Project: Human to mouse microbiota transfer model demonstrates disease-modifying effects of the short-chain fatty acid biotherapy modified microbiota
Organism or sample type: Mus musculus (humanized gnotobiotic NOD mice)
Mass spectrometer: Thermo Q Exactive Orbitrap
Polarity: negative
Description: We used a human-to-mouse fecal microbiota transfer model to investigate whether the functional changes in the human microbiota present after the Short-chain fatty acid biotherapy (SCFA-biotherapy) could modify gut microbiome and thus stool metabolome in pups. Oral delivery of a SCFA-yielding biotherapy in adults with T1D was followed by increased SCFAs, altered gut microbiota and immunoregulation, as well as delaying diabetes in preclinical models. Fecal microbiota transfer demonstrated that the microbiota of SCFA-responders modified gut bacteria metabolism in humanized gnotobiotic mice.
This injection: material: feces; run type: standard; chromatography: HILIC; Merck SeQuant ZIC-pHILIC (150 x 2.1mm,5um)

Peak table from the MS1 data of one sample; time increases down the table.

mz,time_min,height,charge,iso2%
668.771,13.51,3.3e4,-,-
87.008,13.53,1.2e5,-,-
384.875,13.53,3.6e4,-,-
375.869,13.54,1.1e5,-,-
386.867,13.54,7.4e4,-,-
646.777,13.54,4.8e4,-,-
212.075,13.54,3.4e4,-,-
95.980,13.56,1.4e5,-,-
734.733,13.56,5.7e4,-,-
495.836,13.56,4.4e4,-,-
115.015,13.57,2.0e5,-,-
114.989,13.57,1.9e5,-,-
418.862,13.57,4.9e4,-,-
656.752,13.57,4.4e4,-,-
768.728,13.59,5.0e4,-,-
441.863,13.59,4.4e4,-,-
548.820,13.59,3.6e4,-,-
679.501,13.59,3.5e4,-,-
556.807,13.61,1.2e5,-,-
161.046,13.61,8.0e4,-,-
115.021,13.61,7.8e4,-,-
239.930,13.61,3.7e4,-,-
95.980,13.62,1.4e5,-,-
473.858,13.62,5.7e4,-,-
349.855,13.62,4.6e4,-,-
346.056,13.64,1.3e5,-,-
124.002,13.64,5.8e4,-,-
265.148,13.64,3.9e4,-,-
426.840,13.64,3.9e4,-,-
771.738,13.64,3.8e4,-,-
199.981,13.64,3.4e4,-,-
303.903,13.65,7.8e4,-,-
542.807,13.65,5.0e4,-,-
693.763,13.65,5.0e4,-,-
100.994,13.65,5.0e4,-,-
442.856,13.65,4.8e4,-,-
785.721,13.65,3.9e4,-,-
648.769,13.65,3.8e4,-,-
403.863,13.65,3.7e4,-,-
136.986,13.65,3.4e4,-,-
534.820,13.67,5.7e4,-,-
481.842,13.67,5.5e4,-,-
735.748,13.67,5.2e4,-,-
100.997,13.67,4.8e4,-,-
598.794,13.67,4.7e4,-,-
320.902,13.67,4.4e4,-,-
561.784,13.67,4.3e4,-,-
740.729,13.67,3.9e4,-,-
574.793,13.67,3.3e4,-,-
503.823,13.68,1.7e5,-,-
584.793,13.68,6.7e4,-,-
690.757,13.68,5.7e4,-,-
545.812,13.68,5.7e4,-,-
243.027,13.68,5.5e4,-,-
765.724,13.68,4.2e4,-,-
732.742,13.68,4.0e4,-,-
504.325,13.68,4.0e4,-,-
609.788,13.70,1.1e5,-,-
511.810,13.70,6.9e4,-,-
715.751,13.70,6.5e4,-,-
670.756,13.70,5.6e4,-,-
595.787,13.70,4.7e4,-,-
114.972,13.70,4.0e4,-,-
115.023,13.70,3.5e4,-,-
140.934,13.70,3.3e4,-,-
258.909,13.72,1.9e5,-,-
458.828,13.72,1.3e5,-,-
924.672,13.72,9.5e4,-,-
840.698,13.72,9.3e4,-,-
712.744,13.72,8.5e4,-,-
652.787,13.72,8.4e4,-,-
492.831,13.72,7.2e4,-,-
381.869,13.72,5.7e4,-,-
428.859,13.72,4.9e4,-,-
356.884,13.72,4.8e4,-,-
567.799,13.72,3.5e4,-,-
471.339,13.72,3.4e4,-,-
115.010,13.73,2.1e5,-,-
606.780,13.73,1.9e5,-,-
408.855,13.73,1.7e5,-,-
628.770,13.73,1.1e5,-,-
467.829,13.73,1.1e5,1,-
682.767,13.73,7.8e4,-,-
365.375,13.73,6.7e4,-,-
398.360,13.73,6.1e4,-,-
409.866,13.73,5.5e4,-,-
100.977,13.73,5.3e4,-,-
651.777,13.73,5.0e4,-,-
402.872,13.73,5.0e4,-,-
858.698,13.73,4.5e4,-,-
723.737,13.73,4.3e4,-,-
312.393,13.73,3.9e4,-,-
138.970,13.73,3.9e4,-,-
246.942,13.73,3.7e4,-,-
238.913,13.75,1.7e5,-,-
523.819,13.75,1.5e5,-,-
418.357,13.75,4.9e4,-,-
1030.637,13.75,4.9e4,-,-
654.785,13.75,4.1e4,-,-
779.726,13.75,3.9e4,-,-
788.730,13.75,3.7e4,-,-
673.764,13.75,3.5e4,-,-
355.873,13.76,1.6e5,-,-
372.859,13.76,1.0e5,-,-
540.810,13.76,9.1e4,-,-
679.761,13.76,5.9e4,-,-
345.379,13.76,5.7e4,-,-
626.779,13.76,5.2e4,1,-
821.713,13.76,5.0e4,-,-
292.397,13.76,5.0e4,-,-
338.860,13.76,3.9e4,-,-
456.833,13.78,1.4e5,-,-
573.794,13.78,7.7e4,-,-
640.780,13.78,6.1e4,-,-
752.737,13.78,5.3e4,-,-
531.808,13.79,7.7e4,-,-
646.774,13.79,5.6e4,-,-
668.765,13.79,4.5e4,-,-
796.719,13.79,4.0e4,-,-
414.846,13.81,1.5e5,-,-
629.785,13.81,6.3e4,-,-
436.843,13.81,5.9e4,-,-
620.782,13.81,5.0e4,-,-
345.879,13.81,4.7e4,-,-
874.687,13.81,4.0e4,-,-
829.703,13.81,3.6e4,-,-
207.954,13.81,3.3e4,-,-
662.769,13.83,8.4e4,-,-
398.862,13.83,5.1e4,-,-
841.710,13.83,4.2e4,-,-
758.755,13.83,3.6e4,-,-
696.775,13.83,3.5e4,-,-
701.752,13.84,3.7e4,-,-
142.051,13.84,3.3e4,-,-
553.797,13.86,1.1e5,-,-
144.971,13.86,4.9e4,-,-
100.978,13.86,4.7e4,-,-
100.991,13.87,6.1e4,-,-
439.849,13.87,6.0e4,-,-
382.135,13.87,3.7e4,-,-
520.812,13.89,7.2e4,-,-
902.685,13.89,3.6e4,-,-
754.731,13.89,3.5e4,-,-
425.843,13.90,1.0e5,-,-
333.885,13.90,6.8e4,-,-
746.743,13.90,4.5e4,-,-
550.788,13.90,4.3e4,-,-
765.724,13.90,3.6e4,-,-
100.973,13.92,7.3e4,-,-
336.890,13.92,7.0e4,-,-
564.793,13.92,7.0e4,-,-
617.774,13.92,5.7e4,-,-
762.717,13.92,3.4e4,-,-
470.837,13.94,1.2e5,-,-
838.704,13.94,3.7e4,-,-
1114.622,13.94,3.3e4,-,-
447.833,13.95,1.1e5,-,-
478.831,13.95,7.7e4,-,-
542.805,13.95,4.7e4,-,-
365.874,13.95,4.0e4,-,-
782.719,13.95,3.8e4,-,-
316.871,13.95,3.7e4,-,-
634.765,13.97,3.8e4,-,-
363.860,13.97,3.6e4,-,-
704.756,13.97,3.4e4,-,-
659.762,13.98,5.4e4,-,-
752.733,13.98,3.4e4,-,-
740.730,14.00,3.7e4,-,-
776.720,14.02,3.8e4,-,-
489.825,14.02,3.7e4,-,-
818.708,14.03,7.1e4,-,-
319.878,14.05,3.8e4,-,-
289.033,14.06,1.3e5,-,-
250.920,14.06,6.5e4,-,-
163.061,14.08,4.9e4,-,-
262.996,14.08,3.8e4,-,-
203.054,14.10,1.7e5,-,-
260.998,14.10,3.6e4,-,-
113.024,14.10,3.4e4,-,-
244.067,14.11,2.1e5,-,-
265.033,14.11,4.0e4,-,-
331.000,14.11,3.7e4,-,-
100.979,14.13,5.1e4,-,-
144.971,14.13,3.6e4,-,-
179.056,14.14,1.1e5,-,-
243.046,14.14,7.7e4,-,-
309.018,14.14,4.5e4,-,-
242.052,14.14,3.5e4,-,-
361.865,14.16,1.6e5,-,-
100.997,14.16,5.2e4,-,-
187.025,14.17,1.1e5,-,-
215.033,14.17,5.6e4,-,-
556.803,14.19,5.8e4,-,-
96.977,14.21,1.1e5,-,-
292.912,14.21,3.4e4,-,-
173.046,14.24,4.6e4,-,-
598.793,14.24,3.4e4,-,-
646.779,14.25,4.6e4,-,-
433.831,14.29,3.3e4,-,-
195.051,14.30,7.3e4,-,-
100.997,14.33,5.9e4,-,-
100.992,14.33,4.2e4,-,-
210.038,14.37,6.5e4,-,-
234.041,14.40,1.5e5,1,-
553.907,14.40,3.7e4,-,-
145.051,14.41,2.1e5,-,-
214.033,14.43,1.3e5,-,-
170.043,14.43,1.3e5,-,-
280.873,14.43,5.1e4,-,-
128.035,14.45,1.8e5,-,-
136.863,14.45,9.3e4,-,-
188.010,14.45,7.7e4,-,-
325.048,14.45,7.0e4,-,-
144.067,14.45,5.1e4,-,-
493.834,14.45,3.6e4,-,-
432.863,14.46,2.0e5,-,-
210.932,14.46,7.2e4,-,-
716.474,14.46,4.9e4,-,-
246.898,14.48,1.9e5,-,-
714.476,14.48,9.2e4,-,-
119.947,14.48,5.7e4,-,-
646.774,14.48,4.9e4,-,-
662.756,14.48,4.3e4,-,-
858.698,14.48,3.9e4,-,-
368.836,14.48,3.4e4,-,-
352.864,14.49,1.9e5,-,-
286.891,14.49,1.5e5,-,-
182.923,14.49,1.1e5,-,-
392.854,14.49,9.3e4,1,-
158.944,14.49,9.1e4,-,-
248.895,14.49,7.1e4,-,-
346.846,14.49,6.7e4,-,-
92.928,14.49,5.8e4,-,-
373.858,14.49,4.5e4,-,-
174.909,14.49,3.9e4,-,-
261.137,14.51,1.2e5,-,-
96.977,14.51,8.0e4,-,-
134.895,14.51,4.7e4,-,-
240.881,14.51,4.6e4,3,-
498.818,14.51,3.5e4,-,-
132.868,14.53,2.2e5,-,-
453.842,14.53,1.0e5,-,-
263.135,14.53,4.2e4,-,-
198.892,14.53,3.4e4,-,-
208.935,14.54,1.4e5,-,-
140.934,14.54,6.8e4,-,-
120.949,14.54,6.0e4,-,-
354.859,14.54,5.5e4,-,-
94.925,14.54,4.3e4,-,-
118.952,14.56,1.4e5,-,-
214.049,14.56,5.2e4,-,-
600.764,14.56,4.4e4,-,-
386.838,14.56,4.1e4,-,-
603.771,14.56,3.9e4,-,-
423.831,14.56,3.5e4,-,-
96.977,14.61,9.1e4,-,-
130.062,14.62,3.4e4,-,-
614.765,14.64,4.1e4,-,-
468.828,14.70,3.3e4,-,-
398.361,14.70,3.3e4,-,-
97.004,14.72,3.5e4,-,-
662.762,14.72,3.2e4,-,-
187.109,14.75,1.3e5,-,-
100.996,14.75,3.4e4,-,-
100.993,14.77,4.3e4,-,-
656.750,14.77,4.3e4,-,-
221.082,14.77,3.9e4,-,-
634.764,14.77,3.8e4,-,-
395.854,14.78,4.2e4,-,-
485.920,14.80,3.3e4,-,-
110.985,14.81,4.7e4,-,-
273.992,14.81,4.6e4,-,-
313.985,14.81,3.4e4,-,-
168.028,14.83,1.0e5,-,-
379.956,14.83,3.7e4,-,-
578.773,14.85,4.0e4,-,-
345.879,14.85,3.3e4,-,-
341.869,14.86,1.8e5,-,-
208.020,14.86,4.6e4,-,-
501.818,14.86,3.3e4,-,-
405.846,14.88,1.2e5,-,-
581.782,14.88,3.9e4,-,-
497.807,14.89,5.4e4,-,-
100.998,14.89,3.3e4,-,-
100.979,14.91,3.7e4,-,-
383.858,14.93,3.8e4,-,-
164.035,14.94,6.1e4,-,-
177.040,14.96,7.7e4,-,-
453.833,14.97,3.7e4,-,-
131.044,14.97,3.5e4,-,-
247.912,14.97,3.3e4,-,-
232.925,14.99,4.0e4,-,-
556.801,14.99,3.3e4,-,-
118.051,15.01,1.9e5,-,-
571.082,15.01,4.5e4,-,-
127.051,15.01,3.7e4,-,-
131.045,15.02,4.7e4,-,-
319.879,15.02,4.5e4,-,-
509.081,15.02,4.3e4,-,-
273.008,15.04,5.1e4,-,-
378.972,15.04,3.5e4,-,-
207.036,15.04,3.4e4,-,-
428.026,15.05,1.7e5,1,-
95.980,15.05,1.6e5,-,-
113.024,15.05,9.5e4,-,-
167.044,15.05,9.2e4,-,-
98.025,15.05,4.5e4,-,-
549.100,15.05,3.9e4,-,-
87.045,15.07,1.7e5,-,-
533.253,15.07,1.3e5,1,-
341.109,15.07,1.2e5,1,-
668.760,15.07,3.3e4,-,-
486.815,15.07,3.3e4,-,-
531.255,15.09,1.4e5,-,-
153.017,15.09,5.5e4,-,-
160.062,15.09,4.6e4,-,-
227.916,15.09,3.6e4,-,-
365.375,15.09,3.3e4,-,-
142.917,15.10,1.5e5,-,-
140.919,15.12,1.4e5,-,-
381.868,15.12,4.5e4,-,-
358.858,15.12,4.3e4,-,-
532.258,15.13,4.2e4,-,-
285.878,15.15,3.3e4,-,-
100.974,15.17,4.6e4,-,-
517.803,15.17,3.7e4,-,-
380.848,15.17,3.7e4,-,-
312.393,15.17,3.7e4,-,-
94.970,15.17,3.6e4,-,-
664.088,15.18,7.6e4,-,-
100.993,15.18,3.7e4,-,-
685.067,15.20,4.4e4,-,-
403.863,15.20,3.2e4,-,-
475.816,15.25,6.3e4,-,-
528.800,15.25,5.5e4,-,-
311.090,15.25,4.6e4,-,-
433.830,15.25,3.6e4,-,-
466.816,15.25,3.4e4,-,-
402.838,15.26,7.2e4,-,-
411.841,15.26,5.1e4,-,-
299.882,15.28,1.0e5,-,-
464.823,15.28,4.3e4,-,-
132.030,15.28,4.1e4,-,-
100.992,15.28,3.3e4,-,-
121.041,15.28,3.3e4,-,-
305.876,15.29,4.1e4,-,-
180.991,15.31,7.6e4,-,-
391.843,15.31,5.6e4,-,-
413.833,15.31,4.1e4,-,-
940.646,15.31,3.3e4,-,-
508.803,15.33,5.0e4,-,-
472.808,15.34,4.2e4,-,-
360.851,15.34,4.2e4,-,-
728.717,15.34,3.3e4,-,-
124.007,15.39,5.3e4,-,-
411.842,15.39,3.6e4,-,-
430.822,15.39,3.3e4,-,-
142.051,15.41,4.0e4,-,-
455.820,15.42,6.0e4,-,-
100.997,15.42,3.3e4,-,-
401.015,15.44,1.6e5,-,-
550.787,15.44,4.2e4,-,-
556.784,15.44,4.0e4,-,-
186.038,15.44,3.8e4,-,-
558.776,15.47,4.2e4,-,-
368.870,15.53,9.7e4,-,-
358.911,15.55,7.1e4,-,-
252.947,15.55,4.1e4,-,-
103.015,15.56,5.7e4,-,-
213.002,15.56,5.2e4,-,-
160.962,15.56,3.5e4,-,-
182.931,15.58,1.2e5,-,-
462.874,15.59,5.2e4,-,-
296.937,15.59,4.2e4,-,-
508.864,15.59,4.0e4,-,-
213.997,15.59,3.6e4,-,-
129.006,15.61,1.7e5,-,-
147.014,15.61,1.5e5,-,-
308.061,15.61,6.4e4,-,-
289.914,15.61,5.8e4,-,-
496.863,15.61,5.3e4,-,-
345.905,15.61,4.7e4,-,-
468.894,15.61,4.4e4,-,-
188.930,15.61,4.1e4,-,-
188.966,15.61,3.6e4,-,-
420.932,15.63,7.7e4,-,-
272.939,15.63,3.7e4,-,-
147.077,15.63,3.4e4,-,-
147.007,15.64,1.5e5,-,-
190.994,15.64,1.1e5,-,-
268.965,15.64,1.1e5,-,-
535.289,15.64,1.0e5,1,42
236.105,15.64,8.7e4,-,-
124.002,15.64,7.0e4,-,-
398.888,15.64,6.5e4,-,-
384.889,15.64,6.3e4,-,-
96.966,15.64,4.7e4,-,-
228.205,15.64,4.5e4,-,-
445.855,15.64,4.3e4,-,-
100.995,15.64,3.5e4,-,-
